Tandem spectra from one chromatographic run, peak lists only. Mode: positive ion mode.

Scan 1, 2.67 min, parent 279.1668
92.0607 / 14
105.0325 / 23
105.0714 / 16
107.0495 / 21
115.0544 / 26
116.0609 / 23
129.0688 / 16
131.0839 / 18
146.0717 / 16
156.0878 / 26
175.0904 / 16
193.0620 / 14
204.1438 / 14
207.0745 / 16
211.0747 / 100
212.0751 / 43
219.0800 / 15
225.0900 / 84
226.0914 / 16
237.0898 / 51
238.0967 / 25
244.0888 / 15

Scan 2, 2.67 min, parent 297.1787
105.0331 / 21
107.0508 / 25
115.0535 / 15
129.0681 / 12
132.0565 / 13
145.0591 / 11
155.0854 / 15
161.1020 / 12
165.0667 / 12
199.0736 / 18
211.0761 / 88
212.0759 / 17
213.0886 / 11
225.0936 / 26
237.0880 / 19
241.0874 / 19
249.0809 / 13
251.1422 / 11
253.1204 / 15
258.0808 / 15
267.0802 / 14
279.1360 / 100

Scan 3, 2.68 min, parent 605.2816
163.0329 / 20
163.0735 / 20
212.0825 / 20
249.1115 / 67
250.1209 / 41
267.1526 / 22
275.1519 / 19
285.0775 / 19
297.1476 / 28
303.1949 / 20
337.1052 / 36
365.1366 / 100
366.1373 / 21
405.1856 / 19
419.8025 / 20
452.2621 / 26
563.1456 / 20
595.6902 / 22
601.6494 / 21
602.2216 / 27
602.7177 / 34
603.2374 / 20

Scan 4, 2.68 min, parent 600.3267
159.0795 / 16
170.0680 / 6
173.0586 / 11
179.0562 / 9
187.0750 / 19
199.0775 / 9
201.0874 / 10
204.0762 / 15
249.1112 / 100
250.1136 / 22
251.1263 / 13
267.1227 / 53
268.1245 / 10
269.0943 / 6
282.1645 / 8
285.1547 / 7
323.1451 / 8
365.1319 / 13
422.2114 / 6
434.6825 / 7
529.6512 / 7
561.2882 / 6

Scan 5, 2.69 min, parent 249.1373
91.0538 / 69
103.0552 / 38
116.0620 / 90
121.1009 / 38
129.0701 / 84
140.0647 / 44
141.0720 / 62
147.0425 / 41
158.0953 / 38
159.0442 / 38
171.0781 / 59
185.1138 / 53
187.0773 / 100
189.0902 / 57
201.0931 / 38
204.0808 / 57
214.8188 / 38
215.1249 / 46
219.1012 / 65
231.1051 / 97
232.1003 / 43
247.0918 / 49

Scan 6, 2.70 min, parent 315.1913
93.0342 / 6
93.0729 / 5
105.0322 / 22
115.0541 / 7
120.0811 / 63
121.0828 / 7
149.0596 / 100
150.0614 / 10
151.0378 / 13
166.0856 / 8
199.0722 / 8
209.1155 / 8
211.0722 / 8
237.0904 / 6
238.0939 / 6
277.1177 / 9
279.1368 / 17
280.1425 / 10
295.0765 / 7
296.0868 / 8
300.1191 / 6
313.1627 / 7

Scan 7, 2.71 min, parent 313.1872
96.9991 / 5
105.0346 / 27
106.0332 / 5
120.0822 / 33
123.1166 / 6
149.0589 / 100
149.1151 / 5
150.0622 / 14
151.0402 / 30
165.0701 / 5
166.0878 / 7
193.1243 / 5
209.0820 / 5
221.1236 / 6
225.0702 / 5
251.1057 / 8
253.1229 / 6
268.1364 / 5
284.6949 / 5
295.1738 / 9
311.1359 / 8
311.2500 / 5

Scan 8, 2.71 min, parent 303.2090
97.0285 / 81
97.1029 / 74
98.9770 / 77
99.0443 / 74
121.0385 / 74
148.0750 / 74
157.0415 / 81
167.0660 / 77
168.1058 / 74
169.0790 / 74
171.1223 / 87
177.0040 / 90
179.1041 / 77
180.0259 / 77
186.0590 / 77
205.0994 / 74
207.1288 / 84
215.1190 / 87
227.1000 / 84
285.1446 / 77
285.2789 / 81
291.0942 / 100

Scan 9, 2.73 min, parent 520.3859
133.0851 / 16
134.0893 / 3
175.0950 / 3
177.1139 / 23
189.0930 / 6
201.0910 / 3
219.1021 / 12
221.1387 / 8
239.1495 / 4
265.1638 / 11
309.1895 / 11
327.1951 / 3
328.2101 / 3
353.2105 / 3
371.2267 / 3
397.2386 / 3
415.2545 / 4
416.2618 / 3
459.2800 / 8
503.3065 / 100
504.3073 / 32
505.3110 / 7

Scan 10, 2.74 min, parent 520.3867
133.0863 / 24
177.1127 / 18
178.1161 / 4
221.1377 / 11
265.1656 / 7
283.1743 / 3
309.1894 / 4
327.2039 / 2
353.2157 / 5
354.2209 / 2
371.2283 / 2
397.2408 / 2
415.2544 / 5
459.2786 / 4
503.3069 / 100
504.3086 / 26
505.3127 / 6

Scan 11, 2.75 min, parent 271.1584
98.0613 / 21
121.0923 / 21
136.1112 / 36
145.0471 / 21
147.1232 / 20
161.0664 / 20
164.1085 / 19
165.0688 / 33
182.1138 / 20
187.1453 / 19
188.1012 / 24
189.0396 / 43
192.0959 / 25
205.0902 / 19
207.0573 / 29
223.0951 / 21
235.1362 / 20
251.1480 / 21
252.9742 / 25
253.1154 / 100
254.1264 / 22
269.1717 / 24

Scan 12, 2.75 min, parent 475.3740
103.0532 / 32
120.0804 / 100
126.0502 / 30
162.0975 / 28
174.0712 / 28
183.0851 / 31
192.1037 / 44
213.1290 / 31
238.1105 / 78
241.0604 / 28
260.0923 / 40
261.1042 / 45
265.1088 / 45
265.1464 / 28
267.1517 / 38
287.2063 / 30
342.0484 / 33
372.6956 / 30
411.2431 / 33
411.6504 / 32
439.2748 / 35
463.2278 / 30

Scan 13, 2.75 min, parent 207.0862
101.0368 / 13
105.0691 / 10
117.0337 / 9
119.0472 / 40
120.0497 / 11
121.0313 / 10
123.0782 / 8
133.0287 / 10
135.0884 / 8
145.0305 / 18
147.0434 / 59
149.0207 / 20
149.0928 / 12
150.0338 / 7
151.1125 / 11
153.0898 / 11
157.0407 / 15
175.0386 / 100
176.0412 / 8
179.0707 / 8
192.0412 / 19
193.0433 / 13

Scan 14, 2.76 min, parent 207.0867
91.0552 / 7
103.0532 / 6
111.0811 / 5
119.0499 / 29
119.0823 / 5
120.0534 / 6
121.0277 / 5
123.0809 / 5
133.0304 / 5
135.0477 / 5
135.0780 / 5
147.0441 / 55
148.0488 / 8
149.0221 / 6
149.0963 / 7
157.0394 / 8
164.0439 / 6
175.0389 / 100
176.0401 / 14
177.0536 / 5
179.0696 / 8
192.0406 / 17

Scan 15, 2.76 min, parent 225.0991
118.0409 / 4
119.0477 / 7
121.0289 / 6
123.0790 / 3
134.0356 / 2
147.0450 / 9
149.0217 / 6
175.0386 / 43
176.0420 / 6
192.0411 / 7
193.0462 / 3
207.0650 / 100
208.0673 / 14
223.1326 / 3

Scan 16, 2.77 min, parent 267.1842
122.0314 / 13
123.0824 / 23
125.0967 / 21
132.0783 / 14
134.0690 / 12
141.0909 / 14
143.0689 / 14
165.1289 / 13
167.0146 / 12
176.0784 / 13
177.9857 / 16
180.0846 / 12
204.1439 / 15
205.1165 / 16
205.1479 / 14
207.0631 / 18
215.1046 / 14
218.0714 / 14
249.1439 / 14
251.1058 / 16
265.1054 / 77
265.1414 / 100

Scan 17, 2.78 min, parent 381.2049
91.0543 / 7
93.0454 / 12
121.0402 / 35
121.0823 / 7
139.0511 / 13
143.0951 / 4
149.0581 / 6
187.1442 / 9
207.1003 / 5
284.1920 / 6
285.0675 / 6
308.1518 / 5
317.8738 / 5
319.1636 / 17
320.1785 / 6
325.1964 / 6
337.1735 / 7
363.1552 / 100
364.1595 / 23
365.1679 / 6
379.1769 / 12
379.2049 / 9

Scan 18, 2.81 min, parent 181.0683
95.0490 / 23
97.9669 / 20
98.0712 / 13
105.0365 / 12
108.0189 / 23
109.0289 / 13
110.0355 / 21
113.0616 / 12
116.9742 / 12
121.0604 / 12
123.0084 / 33
123.0416 / 14
124.0116 / 13
125.0598 / 30
142.0262 / 13
145.0327 / 13
150.0459 / 14
151.0549 / 24
153.0557 / 100
162.0975 / 13
171.0642 / 46
172.0651 / 14

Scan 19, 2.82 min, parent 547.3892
89.0563 / 6
117.0915 / 7
131.0705 / 7
133.0859 / 100
134.0890 / 12
177.1127 / 74
178.1146 / 7
219.1231 / 6
221.1385 / 28
265.1638 / 25
283.1782 / 6
309.1908 / 21
337.1079 / 11
338.1050 / 5
353.2155 / 15
354.2209 / 5
371.2340 / 8
397.2439 / 10
441.2703 / 8
459.2858 / 8
503.3070 / 19
529.3262 / 7

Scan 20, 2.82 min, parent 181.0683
95.0160 / 25
97.9688 / 46
107.0470 / 30
109.0303 / 33
118.9196 / 28
123.0425 / 32
125.0589 / 48
133.0649 / 27
134.1012 / 26
142.0221 / 26
150.0582 / 27
153.0533 / 100
155.0726 / 36
156.9973 / 28
159.0642 / 26
160.0738 / 28
161.0917 / 28
165.0242 / 28
171.0651 / 32
175.0405 / 30
179.0296 / 28
179.0691 / 26

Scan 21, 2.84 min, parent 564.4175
117.0897 / 5
133.0861 / 24
177.1121 / 10
178.1184 / 8
221.1367 / 5
222.1442 / 7
249.1079 / 4
251.1290 / 5
265.1637 / 5
309.1861 / 11
319.1169 / 6
323.1509 / 5
327.1990 / 7
337.1047 / 16
353.2162 / 10
365.1308 / 4
397.2493 / 5
441.2670 / 5
459.2821 / 5
547.3312 / 100
548.3345 / 25
549.3356 / 5

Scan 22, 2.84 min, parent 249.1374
107.0861 / 20
112.0450 / 20
115.0523 / 39
116.0638 / 23
127.0523 / 21
129.0689 / 49
135.0839 / 22
141.0734 / 34
144.0558 / 39
157.0665 / 52
159.0818 / 31
171.0412 / 37
173.0629 / 23
187.0736 / 100
189.0898 / 43
202.0825 / 22
216.0737 / 43
229.1631 / 21
231.0998 / 30
233.0766 / 52
237.0215 / 24
242.1205 / 22

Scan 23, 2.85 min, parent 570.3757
109.0662 / 11
167.0727 / 11
181.0855 / 11
189.0824 / 15
219.0985 / 23
220.0957 / 12
236.0064 / 11
236.0522 / 11
250.0767 / 12
255.0626 / 15
280.1020 / 16
285.1615 / 10
287.1189 / 11
307.1501 / 15
361.1658 / 100
362.1673 / 27
363.1712 / 13
387.0991 / 14
471.2991 / 12
483.6674 / 11
501.9878 / 11
514.2583 / 11

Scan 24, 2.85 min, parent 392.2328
109.0600 / 7
140.9886 / 8
160.0618 / 14
165.0753 / 8
172.0617 / 22
182.0698 / 7
188.0562 / 17
189.0629 / 10
189.0929 / 9
198.0850 / 9
199.0925 / 7
223.0733 / 7
235.1062 / 11
260.1503 / 100
261.1520 / 21
282.0711 / 7
303.1328 / 7
313.1523 / 8
317.1371 / 12
329.1558 / 7
344.1625 / 12
377.2320 / 7

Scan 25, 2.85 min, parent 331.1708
105.0339 / 18
129.0537 / 16
137.0598 / 9
137.0983 / 6
149.0595 / 100
150.0620 / 14
185.0796 / 7
189.1273 / 9
206.0488 / 6
209.1203 / 12
209.1482 / 7
211.0733 / 7
222.2011 / 6
227.0701 / 6
243.1363 / 8
255.0995 / 7
276.2083 / 6
295.1313 / 10
295.1930 / 9
298.1583 / 6
329.1182 / 7
329.1883 / 7

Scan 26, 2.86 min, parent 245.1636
98.1027 / 10
107.0843 / 16
121.0998 / 9
125.0960 / 93
126.1002 / 19
127.1101 / 9
135.0835 / 16
153.0909 / 14
157.0471 / 10
171.1017 / 92
172.1049 / 20
181.1266 / 9
189.1109 / 100
190.1165 / 9
191.1180 / 10
192.0621 / 9
209.1150 / 10
211.1339 / 14
226.1094 / 10
227.1293 / 68
228.1345 / 13
242.9768 / 9

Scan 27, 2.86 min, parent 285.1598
95.0800 / 58
96.9972 / 63
108.0925 / 63
135.1136 / 58
137.0947 / 63
140.0576 / 68
151.0242 / 65
183.1032 / 100
196.0714 / 58
211.0979 / 58
223.0881 / 65
227.0910 / 58
228.0538 / 60
228.1018 / 58
249.1047 / 58
250.0734 / 60
258.0464 / 65
263.0978 / 58
267.2809 / 58
270.1946 / 58
283.1160 / 65
283.1532 / 93

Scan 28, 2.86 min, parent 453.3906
100.1122 / 61
111.0455 / 73
126.0525 / 31
137.0574 / 43
140.0694 / 30
147.0478 / 100
177.1088 / 29
182.1528 / 85
209.0901 / 46
214.9703 / 28
226.1915 / 40
235.0955 / 44
247.1018 / 27
251.1166 / 38
261.1022 / 32
336.2323 / 29
363.1657 / 27
368.1651 / 37
435.3341 / 47
436.3378 / 39
437.1999 / 30
451.1865 / 38

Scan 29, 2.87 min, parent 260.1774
119.0888 / 32
127.0724 / 33
143.1093 / 55
145.0519 / 36
153.1278 / 37
159.0909 / 30
161.1270 / 32
165.0931 / 39
185.0840 / 36
185.1219 / 37
186.0726 / 32
187.0720 / 30
189.1143 / 36
199.0094 / 32
199.1308 / 32
203.0630 / 32
209.1552 / 38
225.1448 / 33
227.1283 / 46
227.1618 / 100
231.1537 / 32
245.1402 / 46

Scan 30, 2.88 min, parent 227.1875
99.0436 / 10
109.0655 / 12
109.1008 / 74
121.1030 / 10
123.0802 / 20
123.1165 / 17
125.0970 / 11
127.1107 / 48
133.1004 / 11
135.0780 / 15
137.0932 / 11
149.1327 / 19
151.0767 / 14
151.1115 / 61
152.1152 / 18
167.1444 / 12
169.1250 / 17
173.1318 / 29
191.1418 / 25
209.1523 / 100
210.1575 / 18
225.1043 / 10

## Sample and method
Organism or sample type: Homo sapiens
Instrument: maXis
Sample: material: skin swab
Study: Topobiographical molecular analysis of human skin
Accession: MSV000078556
